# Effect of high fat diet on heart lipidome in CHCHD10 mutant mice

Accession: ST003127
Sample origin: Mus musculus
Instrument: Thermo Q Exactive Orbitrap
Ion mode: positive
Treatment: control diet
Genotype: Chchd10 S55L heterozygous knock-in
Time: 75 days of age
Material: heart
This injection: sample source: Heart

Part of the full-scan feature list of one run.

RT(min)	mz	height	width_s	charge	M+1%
23.48	778.691	2.2e6	12	1	60
23.48	1020.799	1.1e6	12	1	82
23.48	1051.913	4.6e5	11	1	72
23.48	695.010	3.0e5	31	-	-
23.48	1002.903	2.3e5	14	1	82
23.48	988.888	2.2e5	6	-	-
23.50	804.707	1.2e6	16	1	72
23.50	1060.865	5.0e5	12	1	85
23.50	712.681	3.3e5	10	1	63
23.50	665.460	2.6e5	26	-	-
23.50	512.415	2.2e5	24	-	-
23.52	871.742	2.2e6	11	1	25
23.52	1010.850	1.6e6	12	1	65
23.52	984.834	6.2e5	10	1	66
23.52	867.782	4.7e5	13	-	-
23.52	1077.928	4.0e5	8	-	-
23.52	1025.898	3.6e5	6	-	-
23.52	526.431	3.0e5	38	-	-
23.54	892.794	2.4e6	11	1	63
23.54	752.748	1.1e6	8	1	50
23.54	830.722	7.8e5	16	1	61
23.54	563.409	2.6e5	5	-	-
23.56	907.726	3.9e6	10	-	-
23.56	908.746	3.7e6	8	1	74
23.56	918.810	2.4e6	14	1	65
23.56	781.612	1.6e6	10	1	64
23.56	645.487	1.4e6	7	1	50
23.56	924.750	1.4e6	6	-	-
23.56	603.440	1.3e6	10	1	51
23.56	901.646	9.7e5	7	1	70
23.56	591.440	8.5e5	10	1	40
23.56	577.425	7.8e5	10	1	55
23.56	739.565	7.7e5	8	1	65
23.56	850.784	7.3e5	18	1	73
23.56	455.315	7.3e5	11	-	-
23.56	663.948	7.1e5	25	-	-
23.56	831.664	6.5e5	6	1	44
23.56	708.721	6.2e5	7	1	51
23.56	767.598	5.6e5	6	1	25
23.56	771.647	5.3e5	10	-	-
23.56	507.346	4.6e5	8	-	-
23.56	685.518	4.3e5	6	-	-
23.56	515.425	3.8e5	23	-	-
23.56	373.237	3.5e5	6	-	-
23.56	807.627	3.3e5	7	-	-
23.56	327.304	2.8e5	8	-	-
23.58	740.675	4.6e6	11	1	41
23.58	885.671	4.4e6	8	1	68
23.58	951.797	2.8e6	10	1	40
23.58	965.814	2.7e6	7	1	37
23.58	964.809	2.5e6	10	-	-
23.58	936.778	1.9e6	7	1	61
23.58	535.378	1.7e6	7	1	33
23.58	713.550	1.5e6	10	1	69
23.58	467.315	1.3e6	8	1	36
23.58	671.502	1.2e6	10	1	63
23.58	727.566	8.7e5	7	1	44
23.58	866.777	8.5e5	14	-	-
23.58	509.362	8.4e5	10	1	35
23.58	399.252	7.7e5	8	1	19
23.58	523.378	7.6e5	7	-	-
23.58	659.502	7.1e5	8	1	54
23.58	1036.865	6.7e5	10	1	76
23.58	889.803	6.4e5	11	-	-
23.58	521.456	5.1e5	11	-	-
23.58	944.819	4.0e5	10	1	92
23.58	387.252	3.9e5	5	-	-
23.58	481.331	3.8e5	6	-	-
23.58	456.318	3.6e5	5	-	-
23.58	395.367	3.6e5	7	-	-
23.58	493.425	3.6e5	5	-	-
23.58	477.445	3.5e5	5	-	-
23.58	906.752	3.5e5	11	-	-
23.58	545.508	3.4e5	5	-	-
23.58	575.409	3.2e5	7	1	48
23.58	529.439	2.9e5	19	-	-
23.58	549.394	2.9e5	6	-	-
23.58	635.542	2.8e5	13	-	-
23.58	808.629	2.8e5	6	-	-
23.60	441.300	6.5e5	10	1	42
23.60	932.769	4.5e5	7	1	75
23.60	331.190	3.6e5	6	-	-
23.60	1046.813	3.4e5	7	-	-
23.62	823.678	1.3e6	11	1	60
23.62	606.553	8.4e5	22	1	30
23.62	547.471	7.1e5	11	-	-
23.62	804.778	6.8e5	8	-	-
23.62	862.784	6.7e5	14	1	87
23.62	975.739	5.2e5	8	1	57
23.62	949.724	4.6e5	6	1	55
23.62	835.757	3.8e5	14	-	-
23.62	495.440	3.5e5	5	-	-
23.62	664.944	3.4e5	8	-	-
23.62	439.284	2.8e5	6	-	-
23.62	678.000	2.5e5	6	-	-
23.62	1006.706	2.4e5	27	-	-
23.64	865.552	2.5e6	8	1	44
23.64	550.592	2.0e6	7	1	43
23.64	928.830	2.0e6	11	1	54
23.64	876.800	1.3e6	20	-	-
23.64	915.820	8.5e5	11	-	-
23.64	874.786	7.7e5	8	-	-
23.64	830.794	6.7e5	11	1	68
23.64	805.783	5.6e5	6	-	-
23.64	797.663	5.6e5	10	-	-
23.64	746.566	4.6e5	4	-	-
23.64	946.987	3.6e5	8	-	-
23.64	1028.862	3.3e5	8	-	-
23.64	739.055	2.9e5	14	-	-
23.64	1054.877	2.8e5	6	1	44
23.64	874.931	2.7e5	8	-	-
23.66	1022.813	1.7e6	12	1	74
23.66	849.694	1.6e6	11	1	76
23.66	369.351	6.9e5	13	1	20
23.66	766.763	3.9e5	5	-	-
23.66	856.811	2.7e5	5	-	-
23.68	875.708	1.8e6	14	1	61
23.68	941.836	8.0e5	12	-	-
23.68	953.835	4.8e5	12	-	-
23.68	853.728	4.6e5	8	1	49
23.68	874.696	3.4e5	7	-	-
23.68	597.487	3.2e5	10	-	-
23.68	1014.848	3.1e5	24	-	-
23.68	1079.944	2.8e5	11	-	-
23.68	825.772	2.7e5	13	-	-
23.68	712.645	2.6e5	7	-	-
23.68	726.695	2.5e5	8	-	-
23.70	996.799	5.1e6	20	1	81
23.70	901.724	2.4e6	17	-	-
23.70	980.861	1.9e6	17	1	74
23.70	899.711	1.1e6	10	1	55
23.70	941.700	6.0e5	10	-	-
23.70	891.683	5.6e5	18	-	-
23.70	918.702	4.9e5	7	-	-
23.70	879.741	4.1e5	7	-	-
23.70	1048.830	4.0e5	10	1	73
23.70	409.382	4.0e5	10	-	-
23.70	722.737	3.5e5	7	-	-
23.70	734.737	2.6e5	7	-	-
23.72	780.706	5.1e6	13	1	55
23.72	754.691	3.3e6	16	1	52
23.72	925.724	2.4e6	8	1	60
23.72	951.740	2.1e6	10	1	71
23.72	1004.863	1.3e6	10	1	84
23.72	1030.879	1.3e6	10	1	68
23.72	988.832	8.2e5	10	1	73
23.72	942.700	6.5e5	6	-	-
23.72	967.715	5.9e5	10	1	74
23.72	1080.949	3.2e5	8	-	-
23.72	873.693	3.0e5	14	-	-
23.72	1058.848	2.2e5	6	-	-
23.74	758.568	2.7e6	5	1	56
23.74	782.569	2.0e6	5	-	-
23.74	789.619	1.8e6	5	-	-
23.74	784.583	1.7e6	5	1	51
23.74	792.553	1.2e6	13	1	47
23.74	834.599	1.1e6	6	1	60
23.74	761.586	1.1e6	5	1	26
23.74	812.613	1.1e6	5	1	40
23.74	1016.862	9.6e5	10	1	72
23.74	808.583	8.8e5	7	-	-
23.74	806.570	8.3e5	7	-	-
23.74	926.814	8.3e5	12	1	48
23.74	744.552	6.3e5	14	-	-
23.74	769.556	6.1e5	11	-	-
23.74	764.521	5.8e5	10	-	-
23.74	748.526	4.0e5	5	-	-
23.74	735.061	3.3e5	35	-	-
23.74	958.785	3.2e5	11	1	59
23.74	766.534	3.1e5	8	-	-
23.74	415.211	2.9e5	43	-	-
23.74	788.672	2.6e5	4	-	-
23.74	1009.838	2.3e5	8	-	-
23.76	426.466	1.4e6	8	1	34
23.76	990.847	1.0e6	12	1	81
23.76	737.057	7.9e5	52	1	51
23.76	962.816	7.8e5	11	1	74
23.76	662.571	2.9e5	11	-	-
23.78	832.738	3.9e6	12	1	61
23.78	676.999	4.5e5	30	-	-
23.78	1038.880	3.7e5	7	-	-
23.78	482.405	3.7e5	16	-	-
23.78	811.676	2.3e5	8	-	-
23.80	858.753	3.1e6	12	1	64
23.80	884.769	2.5e6	17	1	73
23.80	902.727	1.7e6	16	-	-
23.80	917.699	6.0e5	14	-	-
23.80	661.951	5.3e5	58	-	-
23.80	1056.894	4.8e5	5	-	-
23.80	969.726	4.4e5	7	-	-
23.80	1034.848	2.9e5	10	-	-
23.80	1042.877	2.8e5	6	-	-
23.80	1003.770	2.7e5	7	-	-
23.80	1012.862	2.7e5	7	-	-
23.80	837.692	2.3e5	7	-	-
23.82	964.831	1.5e6	7	-	-
23.82	920.822	7.3e5	5	-	-
23.82	977.756	7.2e5	16	1	48
23.82	921.825	7.0e5	5	-	-
23.82	979.850	6.7e5	14	-	-
